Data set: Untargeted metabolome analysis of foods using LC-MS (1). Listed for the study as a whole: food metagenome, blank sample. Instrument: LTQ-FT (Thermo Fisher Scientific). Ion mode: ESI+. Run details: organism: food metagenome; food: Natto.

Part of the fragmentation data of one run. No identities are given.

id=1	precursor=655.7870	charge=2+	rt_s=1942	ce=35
 ProductMz      I (%)
=====================
  1068.489        100
   591.981         63
   646.991         41
   534.784         40
   834.450         37
   581.498         36
  1069.623         32
   743.365         31
   638.503         28
   614.404         25
   477.201         22
   551.370         22
  1060.524         21
   535.432         18
   583.020         17
   856.473         16
   680.399         12
   572.758         11
   835.487         11
   563.836         11
   637.681         10
   568.384         10
   455.282         10
  1061.554          9
   596.465          9
   243.069          8
   541.735          8
   971.459          8
  1050.583          7
   525.635          7
   725.296          7
   857.441          7
   459.322          6
   697.367          6
  1250.368          5
   620.381          5
//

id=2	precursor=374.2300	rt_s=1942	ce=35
 ProductMz      I (%)
=====================
   227.048        100
   199.058         16
   148.008          6
   356.251          4
//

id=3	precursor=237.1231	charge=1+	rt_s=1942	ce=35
 ProductMz      I (%)
=====================
   166.011        100
   191.088         16
   218.987         11
//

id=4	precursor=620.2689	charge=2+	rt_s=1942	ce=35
 ProductMz      I (%)
=====================
   535.083        100
  1068.528         10
   611.572         10
   743.401          7
   546.062          6
  1069.462          5
   602.674          5
   477.359          5
   526.036          5
   763.371          4
   596.334          4
  1090.450          3
//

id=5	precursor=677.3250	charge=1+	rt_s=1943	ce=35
 ProductMz      I (%)
=====================
   459.268        100
   531.346         13
   659.423          5
   513.302          5
   658.640          4
//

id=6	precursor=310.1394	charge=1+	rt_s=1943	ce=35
 ProductMz      I (%)
=====================
   166.001        100
   292.051         15
   145.018          8
   120.060          7
   247.100          4
   265.176          4
//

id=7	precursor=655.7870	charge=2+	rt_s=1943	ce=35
 ProductMz      I (%)
=====================
  1068.530        100
   592.041         58
   581.468         41
   534.983         39
   834.430         38
   647.165         32
  1069.481         29
   743.380         28
   638.500         23
   477.313         21
   572.578         19
   614.374         19
   856.453         19
   551.211         18
  1060.482         18
   583.163         17
   637.616         15
   568.433         15
   835.469         11
   680.266         10
   697.398         10
   725.476          9
   525.927          8
   857.462          7
   971.314          7
   455.284          7
  1050.505          7
   563.867          7
   919.526          6
  1061.517          6
   620.411          6
   573.413          6
   243.103          6
  1161.662          5
   523.325          5
   438.209          4
//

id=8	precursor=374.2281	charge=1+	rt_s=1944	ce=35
 ProductMz      I (%)
=====================
   227.024        100
   199.130         18
   147.911          5
   356.367          5
//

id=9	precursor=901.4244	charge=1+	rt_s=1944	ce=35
 ProductMz      I (%)
=====================
   795.449        100
   812.461         46
   794.392         42
   883.335         28
   713.353         20
   695.295         16
   696.403         15
   385.255         15
   777.416         11
   866.470          7
   517.285          7
   884.449          6
   787.363          6
   776.388          5
   678.402          5
   499.132          4
   686.412          4
   665.356          4
   865.573          4
   677.532          3
//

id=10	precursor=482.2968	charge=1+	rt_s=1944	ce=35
 ProductMz      I (%)
=====================
   270.142        100
   359.219         10
   473.023          8
   301.847          5
   464.158          3
   284.185          3
//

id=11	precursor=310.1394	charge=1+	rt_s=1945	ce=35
 ProductMz      I (%)
=====================
   166.076        100
   292.162         17
   119.978          6
   144.974          6
   246.988          4
   265.116          3
//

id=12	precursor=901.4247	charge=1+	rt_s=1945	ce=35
 ProductMz      I (%)
=====================
   795.455        100
   812.452         50
   794.414         38
   883.455         20
   713.322         20
   696.452         15
   695.302         14
   385.247         14
   777.484         10
   866.469          7
   517.286          7
   884.533          5
   499.315          5
   665.409          4
   776.372          4
   787.542          4
   678.403          4
   882.743          3
//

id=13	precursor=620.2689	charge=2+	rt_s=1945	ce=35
 ProductMz      I (%)
=====================
   535.003        100
   611.547         10
  1068.602          7
   763.339          6
   743.368          6
   477.263          6
   546.024          5
   535.908          5
   602.558          5
  1090.464          4
   989.538          4
  1069.556          4
   596.348          4
   856.447          3
   497.249          3
   525.995          3
   480.162          3
//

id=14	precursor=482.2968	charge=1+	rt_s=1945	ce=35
 ProductMz      I (%)
=====================
   270.138        100
   301.781          5
   472.804          4
   464.377          3
//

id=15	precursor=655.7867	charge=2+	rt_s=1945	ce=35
 ProductMz      I (%)
=====================
  1068.477        100
   592.070         68
   581.490         57
   647.101         54
  1069.522         54
   535.003         52
   834.419         37
   743.286         31
   477.281         23
   638.323         22
   551.330         22
   444.315         22
   614.373         22
   572.639         20
  1060.624         19
   680.283         19
   856.396         17
   568.327         14
   639.261         12
   697.305         12
   835.496         11
   725.291         10
   857.667          9
   744.387          9
   637.440          9
  1061.630          9
   620.449          9
   242.981          8
   455.258          8
   596.346          8
   971.509          8
   567.468          8
   526.118          7
   552.365          7
  1050.538          7
   583.254          7
//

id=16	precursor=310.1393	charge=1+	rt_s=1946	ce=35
 ProductMz      I (%)
=====================
   165.983        100
   292.062         17
   120.030          6
   144.995          5
   247.115          5
   265.167          4
//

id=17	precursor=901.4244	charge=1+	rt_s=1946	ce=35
 ProductMz      I (%)
=====================
   795.374        100
   812.369         49
   794.417         43
   713.419         23
   695.296         21
   883.416         19
   696.365         16
   385.351         15
   777.437          9
   517.213          7
   866.352          6
   884.536          6
   787.404          5
   678.383          5
   665.227          5
   865.257          4
   499.090          3
   776.396          3
//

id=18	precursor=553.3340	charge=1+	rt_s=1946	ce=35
 ProductMz      I (%)
=====================
   341.237        100
//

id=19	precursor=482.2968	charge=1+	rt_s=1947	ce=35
 ProductMz      I (%)
=====================
   270.112        100
   358.948          9
   464.463          7
   301.846          7
   473.111          6
   284.155          4
   473.777          3
//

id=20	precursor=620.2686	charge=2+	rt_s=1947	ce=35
 ProductMz      I (%)
=====================
   535.038        100
  1068.560         11
   763.397          7
   743.393          6
   526.110          6
   545.903          5
   611.932          5
   611.294          5
   603.082          5
   535.924          4
  1069.569          4
  1090.505          4
   477.361          4
   497.351          4
   596.340          4
   989.554          3
//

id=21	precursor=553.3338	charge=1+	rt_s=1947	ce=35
 ProductMz      I (%)
=====================
   341.212        100
   544.539          3
//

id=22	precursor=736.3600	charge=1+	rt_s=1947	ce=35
 ProductMz      I (%)
=====================
   605.361        100
   623.451         14
   718.382          7
   508.372          6
   588.317          4
//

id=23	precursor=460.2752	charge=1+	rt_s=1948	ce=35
 ProductMz      I (%)
=====================
   341.188        100
   247.095         57
   442.284         45
   312.105         34
   313.096         24
   246.221         21
   441.316         12
   213.053         11
   248.185          8
   242.063          8
   267.095          6
   214.078          5
   451.368          4
   147.989          4
   146.987          4
   268.129          4
   443.327          3
   424.361          3
   219.122          3
//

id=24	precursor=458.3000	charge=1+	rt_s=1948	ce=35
 ProductMz      I (%)
=====================
   246.130        100
   312.155         34
   440.332         17
   212.996         15
   448.893         11
   146.981         10
   344.243          6
   229.193          6
   245.165          5
   423.343          5
   267.283          5
   422.380          5
   441.139          5
   446.074          4
   405.107          4
   185.041          3
   413.440          3
   230.160          3
   212.148          3
   211.024          3
//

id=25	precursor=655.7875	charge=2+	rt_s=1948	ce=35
 ProductMz      I (%)
=====================
  1068.541        100
   581.539         50
  1069.555         46
   591.819         39
   535.014         36
   834.480         31
   646.927         29
   638.489         24
   477.381         22
   743.307         21
   592.487         21
   647.556         19
   614.368         19
   444.225         18
  1060.549         17
   551.200         15
   568.300         15
   856.420         14
   572.647         14
   680.152         10
   455.344         10
   744.469          9
   639.500          9
   637.676          8
  1061.426          8
   725.419          8
   835.564          8
   583.470          8
   620.506          7
   697.386          7
   573.517          7
  1250.409          6
  1070.467          6
   522.187          6
   244.181          6
   857.492          6
//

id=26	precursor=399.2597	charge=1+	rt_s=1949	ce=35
 ProductMz      I (%)
=====================
   187.068        100
   389.952         45
   271.337         33
   367.657         32
   381.148         30
   244.068         23
   200.865         23
   286.205         22
   342.271         21
   365.403         20
   313.360         18
   357.825         16
   390.869         15
   310.213         11
   377.422         11
   285.204         11
   279.113         11
   355.220         10
   297.935         10
   338.382          9
   268.116          9
   204.822          7
   250.948          7
   316.192          6
   284.081          6
   252.055          6
   175.041          5
   277.816          5
   215.275          5
   341.280          5
   183.098          5
   259.193          4
   179.193          3
   197.178          3
   376.439          3
//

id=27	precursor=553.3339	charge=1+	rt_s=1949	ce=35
 ProductMz      I (%)
=====================
   341.226        100
//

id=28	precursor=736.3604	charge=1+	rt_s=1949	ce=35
 ProductMz      I (%)
=====================
   605.367        100
   623.380         20
   718.472          5
   508.453          5
   701.476          3
//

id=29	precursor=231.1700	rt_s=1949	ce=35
 ProductMz      I (%)
=====================
    71.960        100
   213.011         91
   185.093         84
   132.056         71
    86.053          7
//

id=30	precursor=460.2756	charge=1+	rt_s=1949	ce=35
 ProductMz      I (%)
=====================
   341.187        100
   247.067         91
   442.279         55
   312.161         42
   313.188         33
   246.113         20
   213.107         16
   441.392         14
   241.836         10
   267.137          9
   248.132          9
   147.053          7
   311.331          6
   451.500          5
   214.161          5
   218.996          4
   148.087          4
   228.920          4
   443.131          4
   424.222          4
   268.170          3
//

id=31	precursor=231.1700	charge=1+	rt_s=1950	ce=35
 ProductMz      I (%)
=====================
    71.980        100
   185.019         79
   213.022         76
   131.974         62
//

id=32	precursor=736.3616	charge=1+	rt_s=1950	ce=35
 ProductMz      I (%)
=====================
   605.376        100
   623.432         21
   718.454          6
   508.349          6
//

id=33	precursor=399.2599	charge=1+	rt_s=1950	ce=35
 ProductMz      I (%)
=====================
   271.204        100
   187.117         86
   389.788         44
   286.100         44
   256.291         34
   377.693         32
   390.798         31
   214.965         25
   313.251         24
   392.764         20
   172.808         19
   269.285         19
   366.911         19
   175.168         18
   342.021         16
   339.400         16
   356.680         15
   240.229         14
   327.381         14
   365.225         14
   298.963         14
   277.025         12
   382.108         12
   279.893         10
   340.276         10
   223.278         10
   371.355         10
   359.340          8
   293.300          8
   224.199          8
   386.768          8
   305.114          7
   202.194          7
   221.848          7
   329.169          7
   364.431          7
//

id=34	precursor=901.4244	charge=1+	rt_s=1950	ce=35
 ProductMz      I (%)
=====================
   795.416        100
   796.380         50
   812.387         40
   794.399         28
   813.499         21
   696.397         20
   713.312         18
   884.447         18
   385.222         16
   695.430         15
   883.493         14
   714.468          8
   697.460          8
   777.387          7
   517.294          6
   866.437          6
   787.468          6
   778.394          5
   386.310          5
   597.289          4
   678.442          3
   885.466          3
//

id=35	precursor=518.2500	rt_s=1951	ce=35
 ProductMz      I (%)
=====================
   344.279        100
   500.237         32
   482.289          5
   387.087          4
   213.071          4
   436.991          3
//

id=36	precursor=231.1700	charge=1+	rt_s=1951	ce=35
 ProductMz      I (%)
=====================
    71.992        100
   213.073         76
   185.076         73
   132.034         64
   202.758          9
//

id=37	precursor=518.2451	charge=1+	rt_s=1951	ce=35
 ProductMz      I (%)
=====================
   344.190        100
   500.229         31
   482.273          4
   387.190          4
   213.086          4
   509.100          3
   436.804          3
   504.400          3
//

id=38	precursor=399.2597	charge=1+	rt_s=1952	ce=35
 ProductMz      I (%)
=====================
   389.918        100
   286.197         57
   390.719         50
   271.120         49
   187.071         40
   393.020         31
   382.372         31
   284.868         29
   202.055         23
   375.221         19
   348.946         18
   226.821         18
   263.151         17
   278.133         16
   373.097         16
   392.121         15
   225.053         15
   215.177         11
   199.230         11
   383.359         10
   313.320          9
   354.770          9
   329.379          9
   146.831          9
   340.767          8
   185.105          8
   288.222          7
   313.998          7
   385.456          7
   326.113          6
   105.131          6
   158.201          6
   272.003          6
   338.377          5
   212.199          4
   328.190          4
//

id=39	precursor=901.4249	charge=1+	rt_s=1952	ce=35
 ProductMz      I (%)
=====================
   795.371        100
   796.452         48
   812.396         42
   794.398         33
   813.391         22
   696.377         20
   713.347         17
   884.449         16
   883.467         15
   385.268         15
   695.421         13
   777.405         10
   714.411          8
   697.367          7
   517.226          6
   866.452          5
   678.379          4
   778.386          4
   867.510          4
   776.602          4
   386.321          4
   885.478          3
//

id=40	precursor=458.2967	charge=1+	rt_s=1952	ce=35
 ProductMz      I (%)
=====================
   246.148        100
   312.055         39
   440.252         30
   213.090         18
   146.987         15
   267.087         11
   448.690          8
   229.036          7
   441.326          7
   309.102          6
   344.267          5
   211.989          4
   260.198          4
//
